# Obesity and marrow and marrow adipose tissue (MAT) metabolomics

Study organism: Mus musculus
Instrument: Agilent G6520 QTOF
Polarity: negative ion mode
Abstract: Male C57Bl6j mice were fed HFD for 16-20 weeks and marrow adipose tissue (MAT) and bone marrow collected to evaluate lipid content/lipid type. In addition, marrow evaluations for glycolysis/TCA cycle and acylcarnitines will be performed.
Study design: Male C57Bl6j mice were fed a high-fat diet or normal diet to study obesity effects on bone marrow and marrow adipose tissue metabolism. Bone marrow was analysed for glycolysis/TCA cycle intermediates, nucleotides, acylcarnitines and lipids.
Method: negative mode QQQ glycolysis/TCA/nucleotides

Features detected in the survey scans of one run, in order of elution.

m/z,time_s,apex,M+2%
274.079,1182,9.0e2,-
369.060,1186,1.0e3,-
646.117,1186,8.5e2,-
229.084,1187,9.0e2,-
189.088,1188,1.2e3,-
132.030,1188,9.3e2,-
941.214,1190,2.2e3,-
274.077,1190,1.1e3,-
974.166,1190,8.9e2,-
369.062,1191,1.1e3,-
663.088,1191,8.8e2,-
158.105,1192,1.2e3,-
647.114,1193,1.1e3,-
333.041,1196,2.7e3,-
315.069,1196,1.3e3,-
129.062,1196,9.7e2,-
629.145,1198,1.4e3,-
215.068,1199,1.9e3,-
145.097,1199,9.4e2,-
248.097,1200,1.8e3,-
233.079,1200,1.7e3,-
229.082,1200,9.9e2,-
114.056,1201,2.6e3,-
973.162,1204,2.9e3,30
408.978,1204,1.4e3,-
979.170,1204,1.4e3,-
448.995,1204,1.3e3,-
935.194,1204,1.3e3,-
629.137,1204,1.2e3,-
687.075,1204,1.0e3,-
959.189,1204,9.3e2,-
995.139,1205,1.7e3,41
649.120,1205,1.6e3,-
703.047,1205,1.4e3,-
402.973,1205,1.1e3,-
1011.112,1205,1.0e3,-
277.144,1205,9.1e2,-
989.129,1205,9.1e2,-
665.095,1206,2.8e3,22
353.026,1206,1.0e3,-
926.423,1207,9.0e2,-
449.152,1207,8.1e2,-
205.036,1208,2.2e3,-
510.890,1208,1.6e3,-
204.034,1208,9.8e2,-
373.000,1209,1.4e3,-
607.591,1209,1.1e3,-
742.310,1209,7.9e2,-
731.320,1210,3.1e3,-
911.889,1210,2.3e3,-
777.831,1210,1.4e3,-
396.865,1210,8.5e2,-
154.946,1211,2.7e3,-
210.932,1211,2.0e3,-
336.900,1211,1.4e3,-
193.028,1211,1.1e3,-
154.995,1211,1.1e3,-
249.974,1211,9.3e2,-
461.271,1212,2.8e3,44
292.894,1212,1.8e3,-
174.952,1212,1.5e3,-
258.922,1212,1.4e3,-
732.324,1212,1.2e3,-
407.281,1212,1.1e3,-
173.956,1212,1.1e3,-
312.907,1212,9.6e2,-
110.899,1212,8.8e2,-
504.301,1212,8.1e2,-
141.017,1212,8.1e2,-
288.910,1213,2.7e3,-
292.891,1213,1.9e3,-
247.042,1213,1.6e3,-
310.902,1213,1.6e3,-
325.021,1213,1.3e3,-
370.874,1213,8.7e2,-
447.277,1214,3.2e3,19
234.921,1214,1.9e3,-
364.890,1214,1.6e3,-
154.998,1214,1.4e3,-
287.913,1214,1.2e3,-
503.277,1214,1.2e3,-
501.269,1214,7.9e2,-
117.019,1215,2.6e3,-
233.925,1215,1.5e3,-
108.902,1215,1.2e3,-
366.886,1215,8.6e2,-
307.078,1217,1.8e3,-
659.080,1218,3.0e3,-
343.996,1218,2.8e3,-
247.091,1218,1.8e3,-
408.975,1218,1.5e3,-
703.041,1218,1.5e3,-
973.144,1218,9.0e2,-
333.029,1218,8.9e2,-
681.062,1219,2.8e3,-
627.137,1219,2.7e3,-
665.088,1219,2.7e3,-
331.039,1219,1.9e3,-
315.055,1219,1.9e3,-
307.080,1219,1.5e3,-
